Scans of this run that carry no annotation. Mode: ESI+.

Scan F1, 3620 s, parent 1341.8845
m/z=667.717; h=42 | m/z=972.539; h=43 | m/z=1086.923; h=60 | m/z=1089.896; h=40 | m/z=1172.078; h=44 | m/z=1215.050; h=53 | m/z=1295.781; h=46 | m/z=1310.249; h=100 | m/z=1323.627; h=42 | m/z=1324.347; h=53.

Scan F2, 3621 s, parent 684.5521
m/z=149.044; h=28 | m/z=221.084; h=36 | m/z=225.042; h=29 | m/z=239.094; h=21 | m/z=285.009; h=21 | m/z=299.061; h=16 | m/z=341.017; h=59 | m/z=355.069; h=63 | m/z=359.027; h=100 | m/z=429.088; h=38.

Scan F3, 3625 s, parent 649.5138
m/z=259.294; h=22 | m/z=260.296; h=9 | m/z=269.265; h=7 | m/z=361.372; h=21 | m/z=362.361; h=28 | m/z=363.373; h=53 | m/z=389.381; h=33 | m/z=390.376; h=52 | m/z=391.326; h=100 | m/z=392.008; h=7.

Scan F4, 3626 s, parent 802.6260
m/z=184.082; h=87 | m/z=185.055; h=3 | m/z=414.368; h=8 | m/z=491.423; h=3 | m/z=509.364; h=3 | m/z=661.675; h=13 | m/z=679.761; h=8 | m/z=743.430; h=3 | m/z=759.644; h=100 | m/z=784.779; h=6.

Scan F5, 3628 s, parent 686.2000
m/z=149.044; h=53 | m/z=221.084; h=51 | m/z=341.016; h=59 | m/z=343.014; h=59 | m/z=355.069; h=57 | m/z=357.067; h=58 | m/z=359.027; h=90 | m/z=360.028; h=53 | m/z=361.025; h=100 | m/z=431.086; h=45.

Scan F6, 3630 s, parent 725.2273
m/z=361.303; h=26 | m/z=364.277; h=100 | m/z=365.276; h=21 | m/z=601.551; h=16 | m/z=627.614; h=28 | m/z=665.606; h=26 | m/z=666.595; h=26 | m/z=681.650; h=14 | m/z=706.644; h=36 | m/z=707.684; h=52.

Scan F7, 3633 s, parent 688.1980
m/z=149.044; h=42 | m/z=221.084; h=30 | m/z=343.014; h=54 | m/z=357.066; h=64 | m/z=359.031; h=33 | m/z=360.028; h=37 | m/z=361.025; h=100 | m/z=362.025; h=38 | m/z=363.022; h=36 | m/z=431.085; h=35.

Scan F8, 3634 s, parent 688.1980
m/z=343.061; h=16 | m/z=345.083; h=8 | m/z=357.118; h=23 | m/z=358.088; h=10 | m/z=359.108; h=10 | m/z=429.139; h=16 | m/z=430.158; h=26 | m/z=431.159; h=100 | m/z=432.143; h=62 | m/z=433.137; h=86.

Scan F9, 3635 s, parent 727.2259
m/z=596.836; h=29 | m/z=609.840; h=32 | m/z=667.698; h=20 | m/z=668.711; h=17 | m/z=669.797; h=15 | m/z=683.589; h=100 | m/z=684.589; h=48 | m/z=708.728; h=60 | m/z=709.749; h=75 | m/z=710.830; h=17.

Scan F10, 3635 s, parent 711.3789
m/z=319.341; h=22 | m/z=337.348; h=100 | m/z=340.007; h=26 | m/z=342.401; h=6 | m/z=580.741; h=11 | m/z=590.615; h=5 | m/z=612.761; h=4 | m/z=665.538; h=7 | m/z=692.802; h=15 | m/z=694.234; h=81.

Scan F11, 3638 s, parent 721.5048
m/z=183.991; h=100 | m/z=185.089; h=8 | m/z=365.407; h=31 | m/z=366.311; h=15 | m/z=579.438; h=9 | m/z=580.705; h=16 | m/z=591.631; h=9 | m/z=702.725; h=18 | m/z=703.743; h=40 | m/z=704.699; h=15.

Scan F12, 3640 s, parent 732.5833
m/z=184.032; h=25 | m/z=339.323; h=18 | m/z=340.313; h=26 | m/z=341.297; h=10 | m/z=392.328; h=75 | m/z=393.316; h=100 | m/z=394.320; h=43 | m/z=591.610; h=17 | m/z=713.684; h=20 | m/z=714.672; h=26.

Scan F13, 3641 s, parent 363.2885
m/z=99.098; h=28 | m/z=117.025; h=100 | m/z=163.171; h=23 | m/z=191.158; h=64 | m/z=247.081; h=65 | m/z=261.282; h=45 | m/z=270.292; h=32 | m/z=271.283; h=86 | m/z=307.245; h=61 | m/z=345.337; h=34.

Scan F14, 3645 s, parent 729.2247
m/z=339.321; h=17 | m/z=390.333; h=100 | m/z=391.331; h=22 | m/z=392.381; h=15 | m/z=597.719; h=31 | m/z=669.643; h=14 | m/z=685.628; h=25 | m/z=686.628; h=15 | m/z=710.756; h=37 | m/z=711.717; h=51.

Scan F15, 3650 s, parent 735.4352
m/z=184.064; h=61 | m/z=185.040; h=4 | m/z=322.016; h=22 | m/z=361.388; h=40 | m/z=379.373; h=100 | m/z=380.214; h=2 | m/z=593.677; h=8 | m/z=594.719; h=3 | m/z=716.868; h=7 | m/z=718.258; h=47.

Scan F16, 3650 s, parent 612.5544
m/z=149.044; h=21 | m/z=221.083; h=22 | m/z=240.112; h=16 | m/z=264.268; h=100 | m/z=285.009; h=20 | m/z=287.005; h=16 | m/z=299.060; h=16 | m/z=355.069; h=52 | m/z=356.069; h=32 | m/z=357.067; h=80.

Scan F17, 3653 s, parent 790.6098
m/z=124.999; h=2 | m/z=184.073; h=100 | m/z=185.076; h=23 | m/z=186.077; h=11.

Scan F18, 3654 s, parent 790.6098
m/z=184.047; h=85 | m/z=184.982; h=30 | m/z=186.012; h=13 | m/z=605.605; h=100 | m/z=606.486; h=3 | m/z=649.659; h=5 | m/z=747.621; h=3 | m/z=771.756; h=3 | m/z=772.793; h=10.

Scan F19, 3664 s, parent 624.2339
m/z=149.044; h=49 | m/z=167.055; h=12 | m/z=221.084; h=100 | m/z=225.042; h=81 | m/z=239.094; h=58 | m/z=281.050; h=24 | m/z=295.102; h=47 | m/z=299.061; h=36 | m/z=355.069; h=10 | m/z=369.120; h=15.

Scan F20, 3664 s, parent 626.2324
m/z=149.044; h=62 | m/z=221.084; h=100 | m/z=222.084; h=32 | m/z=223.080; h=41 | m/z=225.042; h=85 | m/z=227.039; h=36 | m/z=239.094; h=56 | m/z=295.102; h=31 | m/z=297.100; h=30 | m/z=299.061; h=28.

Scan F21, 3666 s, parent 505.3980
m/z=151.158; h=9 | m/z=235.210; h=6 | m/z=283.174; h=6 | m/z=393.452; h=5 | m/z=417.323; h=6 | m/z=445.507; h=9 | m/z=469.529; h=9 | m/z=486.593; h=6 | m/z=487.573; h=100 | m/z=488.468; h=12.

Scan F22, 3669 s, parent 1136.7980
m/z=309.351; h=20 | m/z=502.440; h=27 | m/z=525.483; h=17 | m/z=559.449; h=17 | m/z=576.371; h=38 | m/z=1032.966; h=27 | m/z=1066.487; h=21 | m/z=1074.214; h=22 | m/z=1078.183; h=33 | m/z=1119.034; h=100.

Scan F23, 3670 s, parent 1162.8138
m/z=695.577; h=18 | m/z=714.530; h=16 | m/z=852.545; h=15 | m/z=951.229; h=17 | m/z=959.986; h=19 | m/z=1000.313; h=28 | m/z=1001.069; h=42 | m/z=1083.090; h=24 | m/z=1131.053; h=30 | m/z=1145.175; h=100.

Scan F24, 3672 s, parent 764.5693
m/z=125.000; h=2 | m/z=184.073; h=100 | m/z=185.076; h=25 | m/z=186.077; h=12 | m/z=255.230; h=4 | m/z=256.234; h=4 | m/z=410.319; h=5 | m/z=764.561; h=13.

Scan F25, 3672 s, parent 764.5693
m/z=184.015; h=100 | m/z=185.022; h=26 | m/z=255.230; h=22 | m/z=256.242; h=12 | m/z=410.357; h=22 | m/z=491.401; h=12 | m/z=579.723; h=28 | m/z=623.681; h=25 | m/z=732.834; h=10 | m/z=746.839; h=28.

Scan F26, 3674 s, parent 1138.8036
m/z=653.061; h=18 | m/z=796.743; h=14 | m/z=975.146; h=15 | m/z=1077.215; h=20 | m/z=1079.145; h=25 | m/z=1080.922; h=13 | m/z=1093.247; h=14 | m/z=1096.061; h=15 | m/z=1106.938; h=21 | m/z=1120.963; h=100.

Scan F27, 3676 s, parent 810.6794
m/z=124.999; h=2 | m/z=146.981; h=20 | m/z=184.073; h=100 | m/z=605.547; h=5 | m/z=626.581; h=5 | m/z=627.588; h=40 | m/z=751.582; h=19.

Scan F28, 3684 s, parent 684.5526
m/z=149.044; h=25 | m/z=221.084; h=40 | m/z=225.042; h=27 | m/z=239.094; h=20 | m/z=285.009; h=15 | m/z=299.061; h=17 | m/z=341.017; h=59 | m/z=355.069; h=83 | m/z=359.027; h=100 | m/z=429.088; h=73.

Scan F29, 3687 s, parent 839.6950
m/z=184.015; h=100 | m/z=469.576; h=26 | m/z=470.553; h=8 | m/z=654.658; h=10 | m/z=698.766; h=4 | m/z=762.714; h=4 | m/z=779.781; h=5 | m/z=780.799; h=11 | m/z=792.669; h=5 | m/z=821.832; h=41.

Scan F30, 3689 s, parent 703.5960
m/z=184.032; h=83 | m/z=339.289; h=11 | m/z=364.318; h=41 | m/z=365.360; h=36 | m/z=645.712; h=9 | m/z=647.539; h=13 | m/z=671.749; h=8 | m/z=684.788; h=19 | m/z=685.729; h=100 | m/z=686.627; h=20.

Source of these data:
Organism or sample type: Homo sapiens
MS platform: LTQ Orbitrap Velos
Treatment: icMERS-CoV infection
Material: primary lung fibroblasts
Method: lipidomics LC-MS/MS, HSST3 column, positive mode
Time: 0 h
Title: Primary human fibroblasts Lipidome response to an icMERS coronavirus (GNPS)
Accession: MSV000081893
